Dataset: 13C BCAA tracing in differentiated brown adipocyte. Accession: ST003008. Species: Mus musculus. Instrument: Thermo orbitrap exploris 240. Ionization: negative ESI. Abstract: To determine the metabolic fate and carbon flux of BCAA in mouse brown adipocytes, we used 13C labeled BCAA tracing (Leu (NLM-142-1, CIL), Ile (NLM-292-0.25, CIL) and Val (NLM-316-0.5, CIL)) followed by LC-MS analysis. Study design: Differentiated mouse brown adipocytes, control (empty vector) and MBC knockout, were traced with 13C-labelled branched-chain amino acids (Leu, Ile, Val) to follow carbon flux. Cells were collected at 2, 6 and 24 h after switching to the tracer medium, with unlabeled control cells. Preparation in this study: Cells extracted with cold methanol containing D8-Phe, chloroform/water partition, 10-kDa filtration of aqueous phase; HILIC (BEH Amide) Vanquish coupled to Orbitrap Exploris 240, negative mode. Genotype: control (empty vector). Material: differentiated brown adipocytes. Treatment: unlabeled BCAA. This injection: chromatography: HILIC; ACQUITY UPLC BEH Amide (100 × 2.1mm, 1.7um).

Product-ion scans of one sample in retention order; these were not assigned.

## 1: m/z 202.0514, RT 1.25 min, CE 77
63.971 ... 1000
113.920 ... 962
191.083 ... 944
156.993 ... 916
54.039 ... 721
90.924 ... 713

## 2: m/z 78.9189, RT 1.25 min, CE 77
78.919 ... 1000

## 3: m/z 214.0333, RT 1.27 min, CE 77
61.988 ... 1000
129.056 ... 179
101.981 ... 72
132.868 ... 39
134.865 ... 35
116.968 ... 20
78.919 ... 12
214.033 ... 10

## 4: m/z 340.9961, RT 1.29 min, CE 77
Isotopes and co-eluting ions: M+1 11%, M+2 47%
129.056 ... 1000
187.014 ... 535
144.962 ... 454
188.952 ... 321
74.962 ... 52
228.945 ... 37
61.988 ... 35
89.949 ... 32
92.928 ... 32
115.040 ... 18

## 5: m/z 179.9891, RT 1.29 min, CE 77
179.989 ... 1000
68.996 ... 275
78.919 ... 143
61.988 ... 116
79.957 ... 46
99.926 ... 31
45.993 ... 29
122.976 ... 29
100.926 ... 25
112.002 ... 18

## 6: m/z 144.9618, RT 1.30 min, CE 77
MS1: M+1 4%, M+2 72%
71.014 ... 1000
118.030 ... 744
40.041 ... 617
124.846 ... 536
51.074 ... 533
68.962 ... 469

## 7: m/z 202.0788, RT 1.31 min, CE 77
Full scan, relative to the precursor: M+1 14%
158.977 ... 1000
129.056 ... 230
117.929 ... 77
137.941 ... 50
121.030 ... 45
59.014 ... 45
93.084 ... 27
121.913 ... 25

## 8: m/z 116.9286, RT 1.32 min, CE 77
116.929 ... 1000
99.926 ... 312
87.045 ... 7
59.014 ... 7
61.988 ... 5

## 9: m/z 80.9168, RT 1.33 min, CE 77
80.917 ... 1000
80.965 ... 14

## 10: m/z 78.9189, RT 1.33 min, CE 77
78.919 ... 1000

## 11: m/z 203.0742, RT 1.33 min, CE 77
158.977 ... 1000
103.117 ... 205
69.084 ... 204
117.912 ... 194
45.928 ... 176
82.012 ... 174

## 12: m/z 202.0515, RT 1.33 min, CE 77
84.811 ... 1000
142.980 ... 995
89.754 ... 989
46.013 ... 933
55.988 ... 910

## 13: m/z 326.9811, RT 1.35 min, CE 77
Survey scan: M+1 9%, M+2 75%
115.040 ... 1000
172.999 ... 545
144.962 ... 539
188.952 ... 404
309.244 ... 121
61.988 ... 112
89.949 ... 52
228.943 ... 45
92.928 ... 43
74.962 ... 36

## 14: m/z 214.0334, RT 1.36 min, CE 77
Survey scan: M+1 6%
61.988 ... 1000
129.056 ... 192
101.981 ... 69
116.968 ... 18

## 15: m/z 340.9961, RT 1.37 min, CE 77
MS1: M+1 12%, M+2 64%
129.056 ... 1000
187.014 ... 538
144.962 ... 448
188.952 ... 339
74.962 ... 50
61.988 ... 48
89.949 ... 26
228.944 ... 26
115.040 ... 26
92.928 ... 25

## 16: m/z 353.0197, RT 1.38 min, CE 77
79.957 ... 1000
93.035 ... 571
195.045 ... 204
80.965 ... 158
273.092 ... 128
289.087 ... 89
272.085 ... 47
271.077 ... 44
156.997 ... 29
245.097 ... 23

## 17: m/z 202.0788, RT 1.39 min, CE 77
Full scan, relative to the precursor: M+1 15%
158.977 ... 1000
129.056 ... 254
117.929 ... 44
137.941 ... 44
59.014 ... 34
100.926 ... 31
92.928 ... 25
45.965 ... 23
132.057 ... 21
74.990 ... 20

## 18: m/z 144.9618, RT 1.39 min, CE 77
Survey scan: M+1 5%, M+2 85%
71.014 ... 1000
101.061 ... 903
118.030 ... 213
96.033 ... 127

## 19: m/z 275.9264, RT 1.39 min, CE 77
61.988 ... 1000
59.014 ... 360
119.947 ... 200
121.944 ... 175
146.959 ... 124
190.949 ... 71
166.062 ... 52
80.965 ... 34
122.976 ... 33
79.957 ... 16

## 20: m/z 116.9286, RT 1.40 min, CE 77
116.929 ... 1000
99.926 ... 300
59.014 ... 9
87.045 ... 6
71.014 ... 5

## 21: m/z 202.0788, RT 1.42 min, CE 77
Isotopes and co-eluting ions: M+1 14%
158.977 ... 1000
51.951 ... 193
94.877 ... 190
183.192 ... 182

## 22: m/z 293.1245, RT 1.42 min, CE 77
122.976 ... 1000
61.988 ... 828
221.155 ... 566
79.957 ... 440
236.106 ... 398
220.147 ... 332
129.056 ... 214
146.966 ... 163
140.986 ... 113
207.954 ... 72

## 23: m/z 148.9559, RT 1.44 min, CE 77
121.030 ... 1000
63.993 ... 913
61.988 ... 715
118.908 ... 552
79.957 ... 187
41.999 ... 186
63.963 ... 151
65.043 ... 114
142.903 ... 105
122.976 ... 103

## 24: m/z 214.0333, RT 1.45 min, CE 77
61.988 ... 1000
129.056 ... 213
101.981 ... 75
188.773 ... 11
47.988 ... 11
85.903 ... 11
48.949 ... 10

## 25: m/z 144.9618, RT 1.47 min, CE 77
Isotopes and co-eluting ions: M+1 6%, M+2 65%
71.014 ... 1000
101.061 ... 967
118.030 ... 470
53.036 ... 350
109.852 ... 304

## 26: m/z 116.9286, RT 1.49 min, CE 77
116.929 ... 1000
99.926 ... 315
59.014 ... 12
87.045 ... 5

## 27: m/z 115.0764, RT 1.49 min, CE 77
87.045 ... 1000
115.077 ... 177

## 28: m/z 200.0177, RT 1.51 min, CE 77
61.988 ... 1000
115.040 ... 158
101.981 ... 72
97.041 ... 39
116.968 ... 36
79.958 ... 29
45.993 ... 26
59.014 ... 18

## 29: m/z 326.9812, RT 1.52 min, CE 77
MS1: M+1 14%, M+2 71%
115.040 ... 1000
172.999 ... 548
144.962 ... 526
188.952 ... 391
92.928 ... 58
61.988 ... 48
74.962 ... 48
89.949 ... 46
309.244 ... 36
122.976 ... 31

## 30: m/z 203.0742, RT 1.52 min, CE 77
158.978 ... 1000
47.016 ... 504
105.033 ... 500
120.057 ... 489
74.881 ... 410

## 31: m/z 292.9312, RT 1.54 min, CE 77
122.976 ... 1000
61.988 ... 842
79.957 ... 431
236.106 ... 400
221.155 ... 398
220.147 ... 215
146.966 ... 190
207.954 ... 91
96.960 ... 64
94.981 ... 40

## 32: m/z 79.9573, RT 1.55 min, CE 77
79.957 ... 1000
50.992 ... 9

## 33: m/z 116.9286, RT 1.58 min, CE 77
116.929 ... 1000
99.926 ... 306
59.014 ... 10
71.014 ... 8
100.926 ... 6

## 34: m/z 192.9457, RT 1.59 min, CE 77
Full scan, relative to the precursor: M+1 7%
148.956 ... 1000
192.946 ... 42
163.028 ... 32
108.922 ... 17
160.014 ... 17
146.959 ... 17
149.074 ... 16

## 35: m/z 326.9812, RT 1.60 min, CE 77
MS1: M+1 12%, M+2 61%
115.040 ... 1000
172.999 ... 596
144.962 ... 498
188.952 ... 370
92.928 ... 61
61.988 ... 43
74.962 ... 41
89.949 ... 34
122.976 ... 29
309.244 ... 28

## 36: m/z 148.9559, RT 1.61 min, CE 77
121.030 ... 1000
63.993 ... 778
61.988 ... 729
118.908 ... 547
79.958 ... 279
59.014 ... 128
41.999 ... 111
68.036 ... 98
47.051 ... 92
122.084 ... 85

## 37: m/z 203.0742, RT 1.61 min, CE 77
104.318 ... 1000
115.804 ... 961
80.209 ... 944
139.833 ... 914
50.426 ... 875
68.608 ... 859
91.006 ... 858
89.252 ... 837
107.240 ... 829
64.115 ... 808

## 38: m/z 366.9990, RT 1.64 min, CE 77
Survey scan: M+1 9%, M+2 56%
144.962 ... 1000
61.988 ... 724
188.952 ... 495
79.958 ... 289
122.976 ... 246
146.959 ... 239
135.945 ... 190
170.997 ... 149
207.954 ... 143
277.094 ... 109

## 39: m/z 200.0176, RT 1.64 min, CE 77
61.988 ... 1000
115.040 ... 158
101.981 ... 61
116.968 ... 34
97.041 ... 29
45.993 ... 19
200.019 ... 14
115.004 ... 13
45.056 ... 11

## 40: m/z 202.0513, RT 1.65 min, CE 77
190.892 ... 1000
60.990 ... 981
59.990 ... 970
68.083 ... 970
56.934 ... 942

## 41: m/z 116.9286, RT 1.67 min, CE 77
116.929 ... 1000
99.926 ... 314
59.014 ... 13
87.045 ... 9
71.014 ... 8
100.926 ... 5
73.030 ... 5

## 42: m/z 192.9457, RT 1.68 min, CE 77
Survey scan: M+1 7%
148.956 ... 1000
192.946 ... 50
163.028 ... 31
176.023 ... 28
59.014 ... 24
133.051 ... 22
173.866 ... 20
146.959 ... 19
112.945 ... 16

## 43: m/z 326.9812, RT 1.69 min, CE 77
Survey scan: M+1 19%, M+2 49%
115.040 ... 1000
172.999 ... 527
144.962 ... 475
188.952 ... 350
92.928 ... 71
89.949 ... 57
74.962 ... 43
61.988 ... 33
228.944 ... 31
79.958 ... 29

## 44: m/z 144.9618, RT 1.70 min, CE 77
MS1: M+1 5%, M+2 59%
59.014 ... 1000
79.911 ... 815
63.894 ... 797
87.009 ... 779
111.978 ... 727
62.071 ... 696
125.075 ... 677

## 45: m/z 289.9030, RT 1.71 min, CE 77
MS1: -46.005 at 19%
61.988 ... 1000
135.921 ... 115
144.962 ... 115
188.952 ... 73
146.966 ... 61
74.007 ... 42
59.014 ... 36
119.947 ... 28
96.960 ... 21
146.960 ... 17

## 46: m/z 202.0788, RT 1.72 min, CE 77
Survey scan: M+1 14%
59.014 ... 1000
137.941 ... 948
121.030 ... 941
117.929 ... 770
92.928 ... 760
158.024 ... 432

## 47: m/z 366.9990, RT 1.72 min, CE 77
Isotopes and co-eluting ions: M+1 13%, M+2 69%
144.962 ... 1000
188.952 ... 437
61.988 ... 347
79.957 ... 240
122.976 ... 161
59.014 ... 144
146.959 ... 97
170.997 ... 91
190.950 ... 86
83.115 ... 79

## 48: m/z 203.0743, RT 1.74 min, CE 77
51.555 ... 1000
47.532 ... 911
55.448 ... 860
64.211 ... 858
80.667 ... 826
117.554 ... 822

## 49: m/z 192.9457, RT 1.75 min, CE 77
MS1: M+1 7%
148.956 ... 1000
163.028 ... 75
59.014 ... 49
192.946 ... 43
111.020 ... 38
146.959 ... 29
176.023 ... 27
146.864 ... 25
165.808 ... 24
91.976 ... 22

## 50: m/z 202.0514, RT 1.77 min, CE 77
116.929 ... 1000
65.959 ... 838
52.049 ... 808
162.938 ... 789
141.911 ... 738

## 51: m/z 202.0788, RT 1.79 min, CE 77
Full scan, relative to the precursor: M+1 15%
121.030 ... 1000
117.929 ... 322
59.014 ... 274
137.941 ... 210
136.134 ... 135
198.791 ... 120
51.952 ... 115
173.050 ... 115

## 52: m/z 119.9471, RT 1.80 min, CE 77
61.988 ... 1000
79.957 ... 622
119.947 ... 68
45.994 ... 28
89.966 ... 14

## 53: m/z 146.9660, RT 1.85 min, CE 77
61.988 ... 1000
45.993 ... 29
146.966 ... 17

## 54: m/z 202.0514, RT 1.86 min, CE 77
116.929 ... 1000
71.974 ... 510
140.939 ... 466
103.878 ... 448
141.937 ... 423
89.067 ... 419
125.956 ... 379

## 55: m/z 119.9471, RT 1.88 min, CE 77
61.988 ... 1000
79.957 ... 552
119.947 ... 61
45.993 ... 31
77.970 ... 12
76.970 ... 12
89.965 ... 11

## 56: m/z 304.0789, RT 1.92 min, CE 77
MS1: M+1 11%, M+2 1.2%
61.988 ... 1000

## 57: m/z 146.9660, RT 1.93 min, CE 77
61.988 ... 1000
45.993 ... 34
146.966 ... 15

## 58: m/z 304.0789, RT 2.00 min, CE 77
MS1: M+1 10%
61.988 ... 1000
59.014 ... 30
233.027 ... 21

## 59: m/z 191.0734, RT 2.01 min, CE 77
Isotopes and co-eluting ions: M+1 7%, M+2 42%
191.073 ... 1000
117.036 ... 756
101.042 ... 71
71.014 ... 47
146.959 ... 27
59.014 ... 24
89.024 ... 17
173.062 ... 17
61.010 ... 15
172.991 ... 13

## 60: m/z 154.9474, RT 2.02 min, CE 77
154.947 ... 1000
76.970 ... 206
59.014 ... 195
111.001 ... 75
94.981 ... 31
40.019 ... 9
136.937 ... 7
41.999 ... 7
80.965 ... 6
45.993 ... 5
